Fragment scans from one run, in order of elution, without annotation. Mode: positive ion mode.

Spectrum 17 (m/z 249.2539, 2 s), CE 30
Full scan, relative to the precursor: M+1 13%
# Mass|abundance
132.1384|1.00
118.1230|0.47
178.5191|0.09
59.9634|0.08

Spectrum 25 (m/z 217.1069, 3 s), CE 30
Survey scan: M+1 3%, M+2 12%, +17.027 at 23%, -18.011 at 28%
# Mass|abundance
217.1053|1.00
155.0705|0.39
111.0441|0.30
173.0815|0.24
143.9803|0.11
59.9639|0.09

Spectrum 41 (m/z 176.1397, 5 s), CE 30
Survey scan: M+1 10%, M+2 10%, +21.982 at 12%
# Mass|abundance
118.0867|1.00
98.9757|0.82
61.6787|0.54
69.5328|0.52
70.5458|0.46

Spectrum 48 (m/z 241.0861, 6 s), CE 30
# Mass|abundance
98.9760|1.00
116.9862|0.39
158.0128|0.20
134.9967|0.13
140.0023|0.08
95.0864|0.06
126.8376|0.05
179.8220|0.04
161.8330|0.04
60.0220|0.04

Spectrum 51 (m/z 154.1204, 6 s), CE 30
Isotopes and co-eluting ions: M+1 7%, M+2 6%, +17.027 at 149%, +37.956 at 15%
# Mass|abundance
154.1226|1.00
126.0914|0.36
72.0817|0.29
84.0817|0.27
58.0661|0.27
112.0758|0.25
100.9637|0.23

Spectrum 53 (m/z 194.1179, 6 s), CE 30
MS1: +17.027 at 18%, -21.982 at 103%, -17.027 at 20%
# Mass|abundance
194.1175|1.00
135.0444|0.33
58.0660|0.21
176.1074|0.17
143.8927|0.13
168.1020|0.12
92.1025|0.12
139.0558|0.12

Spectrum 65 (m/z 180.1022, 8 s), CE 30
# Mass|abundance
180.1013|1.00
162.1277|0.26
59.0613|0.24
136.9760|0.13
53.0770|0.12
104.0950|0.11
69.9949|0.11

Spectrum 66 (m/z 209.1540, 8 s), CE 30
# Mass|abundance
149.0236|1.00
135.0806|0.20
209.1548|0.07
64.0696|0.05
54.0124|0.04

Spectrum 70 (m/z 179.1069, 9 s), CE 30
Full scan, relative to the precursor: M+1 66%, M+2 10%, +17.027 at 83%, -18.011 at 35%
# Mass|abundance
179.1056|1.00
137.0966|0.50
170.8868|0.50
98.8796|0.48
56.8898|0.42

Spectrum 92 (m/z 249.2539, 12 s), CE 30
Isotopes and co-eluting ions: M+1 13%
# Mass|abundance
132.1388|1.00
94.9128|0.51
177.1895|0.43
69.0701|0.40

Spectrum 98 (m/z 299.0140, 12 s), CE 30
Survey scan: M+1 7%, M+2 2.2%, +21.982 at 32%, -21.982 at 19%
# Mass|abundance
180.9042|1.00
241.0289|0.56
299.0132|0.55
164.9299|0.36
144.9871|0.35
219.0477|0.18
281.0050|0.18
120.9664|0.17
223.0186|0.17
92.1009|0.13
80.9486|0.13
205.0085|0.12
182.9006|0.11
201.0366|0.11
199.9905|0.10
156.9874|0.10
173.0429|0.09
173.1683|0.09
292.0850|0.08
55.9955|0.08
112.9157|0.07
218.7638|0.07
203.1901|0.07
174.8509|0.07
88.0350|0.06

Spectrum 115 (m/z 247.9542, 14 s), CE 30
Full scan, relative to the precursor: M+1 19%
# Mass|abundance
82.9457|1.00
105.9961|0.33
104.9928|0.31
164.9300|0.06
80.9487|0.04

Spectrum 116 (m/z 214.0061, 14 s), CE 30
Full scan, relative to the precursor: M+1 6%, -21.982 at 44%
# Mass|abundance
214.0063|1.00
195.9959|0.03
157.9824|0.02
137.0033|0.01

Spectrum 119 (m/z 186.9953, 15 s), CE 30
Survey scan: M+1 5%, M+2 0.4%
# Mass|abundance
104.9928|1.00

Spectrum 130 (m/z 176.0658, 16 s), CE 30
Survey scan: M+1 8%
# Mass|abundance
176.0659|1.00
134.0190|0.37
86.9936|0.08
158.0298|0.04
62.9825|0.02
132.8660|0.02

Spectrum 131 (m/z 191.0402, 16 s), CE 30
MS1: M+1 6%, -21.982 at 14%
# Mass|abundance
191.0405|1.00
149.0237|0.18
173.0297|0.15
62.9827|0.03
150.0138|0.03
92.1003|0.03
92.1061|0.02
186.0152|0.02
87.9145|0.01

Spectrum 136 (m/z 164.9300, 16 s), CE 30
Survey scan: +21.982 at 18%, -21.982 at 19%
# Mass|abundance
164.9301|1.00
62.9827|0.28
82.9456|0.04
104.9929|0.02

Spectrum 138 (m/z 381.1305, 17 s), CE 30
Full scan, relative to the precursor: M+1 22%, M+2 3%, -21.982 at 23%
# Mass|abundance
381.1309|1.00

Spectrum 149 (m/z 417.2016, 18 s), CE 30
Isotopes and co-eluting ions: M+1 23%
# Mass|abundance
59.0613|1.00

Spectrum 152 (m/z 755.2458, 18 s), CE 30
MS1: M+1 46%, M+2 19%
# Mass|abundance
397.1049|1.00

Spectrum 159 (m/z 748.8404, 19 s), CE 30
# Mass|abundance
244.9548|1.00
186.9960|0.54
104.9928|0.44
92.1048|0.41
244.8710|0.34
268.9983|0.33
80.9487|0.30
268.9159|0.29
326.8763|0.28
246.9515|0.28
524.7268|0.25
127.8899|0.22
103.0942|0.19

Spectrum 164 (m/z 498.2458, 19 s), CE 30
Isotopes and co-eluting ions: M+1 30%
# Mass|abundance
381.1309|1.00
92.1045|0.06
140.1047|0.05

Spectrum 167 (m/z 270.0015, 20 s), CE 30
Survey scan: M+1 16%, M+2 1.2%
# Mass|abundance
104.9928|1.00
105.9962|0.52
187.9989|0.06
186.9955|0.04

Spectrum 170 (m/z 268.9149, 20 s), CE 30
# Mass|abundance
104.9928|1.00
186.9954|0.07
186.9121|0.05

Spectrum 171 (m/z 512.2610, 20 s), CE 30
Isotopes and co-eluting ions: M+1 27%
# Mass|abundance
381.1311|1.00
154.1201|0.04
408.9828|0.04
236.9301|0.03
103.9361|0.03
233.2547|0.03

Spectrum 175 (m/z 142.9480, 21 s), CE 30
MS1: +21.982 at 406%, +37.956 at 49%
# Mass|abundance
124.9378|1.00
142.9482|0.57
82.9457|0.09
102.1284|0.04

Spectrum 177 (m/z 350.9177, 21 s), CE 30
# Mass|abundance
104.9928|1.00
186.9954|0.45
186.9121|0.33
268.9150|0.10
204.9227|0.09

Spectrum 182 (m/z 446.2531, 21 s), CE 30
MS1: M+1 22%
# Mass|abundance
88.1128|1.00

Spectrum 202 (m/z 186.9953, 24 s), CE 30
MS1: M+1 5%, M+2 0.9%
# Mass|abundance
104.9928|1.00

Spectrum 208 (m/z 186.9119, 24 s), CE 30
# Mass|abundance
104.9928|1.00

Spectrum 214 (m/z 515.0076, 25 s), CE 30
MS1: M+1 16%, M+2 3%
# Mass|abundance
186.9955|1.00
104.9928|0.86
268.9985|0.42
268.9158|0.10
186.9122|0.04

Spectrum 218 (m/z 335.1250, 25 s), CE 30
# Mass|abundance
92.1030|1.00
123.0560|0.75
335.1276|0.44

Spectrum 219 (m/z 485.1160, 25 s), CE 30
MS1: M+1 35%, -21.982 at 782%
# Mass|abundance
403.1135|1.00
387.2754|0.54
123.0055|0.46
92.1020|0.40
177.8554|0.39
57.8955|0.29

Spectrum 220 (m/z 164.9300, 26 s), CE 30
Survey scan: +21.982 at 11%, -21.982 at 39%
# Mass|abundance
164.9301|1.00
62.9827|0.27
142.0350|0.02
104.9927|0.02
82.9455|0.01
119.0196|0.01

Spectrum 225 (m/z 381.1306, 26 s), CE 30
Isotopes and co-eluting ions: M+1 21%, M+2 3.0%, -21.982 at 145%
# Mass|abundance
381.1311|1.00
128.9307|0.01

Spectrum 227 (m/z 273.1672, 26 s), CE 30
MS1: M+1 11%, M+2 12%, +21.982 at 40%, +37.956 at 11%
# Mass|abundance
273.1677|1.00
92.1030|0.14
214.5987|0.08
152.5341|0.08
77.4473|0.07
52.9515|0.06
65.1348|0.06

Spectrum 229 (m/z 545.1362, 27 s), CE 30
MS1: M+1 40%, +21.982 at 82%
# Mass|abundance
381.1296|1.00
457.2548|1.00
270.0403|0.80
344.6976|0.74
97.1058|0.70
147.9979|0.68
357.3976|0.62

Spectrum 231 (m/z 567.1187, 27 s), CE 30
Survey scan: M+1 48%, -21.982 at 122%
# Mass|abundance
92.1063|1.00
92.1007|0.84
510.1791|0.54
276.9201|0.51
393.3647|0.48
114.1397|0.44
184.9520|0.44
105.0310|0.42

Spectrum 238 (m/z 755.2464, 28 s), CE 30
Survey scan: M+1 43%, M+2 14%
# Mass|abundance
397.1053|1.00
92.1002|0.68
92.1060|0.67
287.8723|0.35
180.8102|0.32

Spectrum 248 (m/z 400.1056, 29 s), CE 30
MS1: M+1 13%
# Mass|abundance
400.1043|1.00
59.0612|0.71
92.1050|0.58
106.1270|0.52
346.3916|0.51
328.2861|0.50
182.9241|0.50
299.1987|0.46
92.1000|0.44
117.8354|0.43
89.0757|0.42
63.9904|0.41

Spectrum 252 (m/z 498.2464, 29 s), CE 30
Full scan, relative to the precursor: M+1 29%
# Mass|abundance
381.1314|1.00
92.1036|0.33
147.0330|0.21
330.8762|0.19
395.3727|0.18
377.9677|0.17
160.1805|0.17
245.7798|0.17
199.0544|0.17
88.8897|0.17

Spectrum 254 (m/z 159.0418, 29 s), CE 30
# Mass|abundance
98.9848|1.00
116.9862|0.08
118.1230|0.05
134.9967|0.04
92.1037|0.03
110.9330|0.03

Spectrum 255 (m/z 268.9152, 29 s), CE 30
# Mass|abundance
104.9928|1.00
186.9955|0.08
186.9124|0.03

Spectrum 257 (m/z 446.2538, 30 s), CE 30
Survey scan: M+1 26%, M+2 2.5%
# Mass|abundance
88.1128|1.00
144.5354|0.04
219.4841|0.03
57.3795|0.03
127.5833|0.03
93.7087|0.03
143.1924|0.03

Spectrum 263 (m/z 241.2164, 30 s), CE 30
# Mass|abundance
98.9760|1.00
116.9863|0.49
140.0018|0.15
134.9956|0.12
158.0131|0.11
109.1017|0.11

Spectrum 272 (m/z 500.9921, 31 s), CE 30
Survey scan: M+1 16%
# Mass|abundance
104.9928|1.00
186.9955|0.94
92.1029|0.46
434.7657|0.37
108.1162|0.36
54.9687|0.34
89.0624|0.33

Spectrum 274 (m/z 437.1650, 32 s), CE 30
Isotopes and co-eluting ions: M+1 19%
# Mass|abundance
59.0613|1.00
296.0714|0.42
88.1181|0.38
92.1058|0.33
72.0144|0.32

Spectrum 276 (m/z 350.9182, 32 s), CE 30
# Mass|abundance
104.9928|1.00
186.9955|0.41
186.9119|0.29
268.9145|0.09
204.9228|0.08

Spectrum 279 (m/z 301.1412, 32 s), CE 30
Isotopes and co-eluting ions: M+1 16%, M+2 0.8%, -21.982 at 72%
# Mass|abundance
301.1401|1.00
180.9044|0.34
191.0622|0.32
89.0519|0.31
64.0713|0.29
246.3026|0.28
105.9259|0.25

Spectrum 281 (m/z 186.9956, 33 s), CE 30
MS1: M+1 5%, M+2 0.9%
# Mass|abundance
104.9928|1.00
145.0975|0.04

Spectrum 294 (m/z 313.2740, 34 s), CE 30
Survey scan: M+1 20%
# Mass|abundance
313.2734|1.00
57.0708|0.73
71.0864|0.68
83.0863|0.55
91.0551|0.55
95.0860|0.53
85.1021|0.50
81.0708|0.48
62.9827|0.45
139.8514|0.43
97.1016|0.39
67.0552|0.38
85.0203|0.36
96.9104|0.36

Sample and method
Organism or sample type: Homo sapiens
Acquired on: Thermo Q Exactive Orbitrap
Extract: methanol
Method: positive ion mode, C18 reversed phase
Strain: A375
Material: melanoma cells
This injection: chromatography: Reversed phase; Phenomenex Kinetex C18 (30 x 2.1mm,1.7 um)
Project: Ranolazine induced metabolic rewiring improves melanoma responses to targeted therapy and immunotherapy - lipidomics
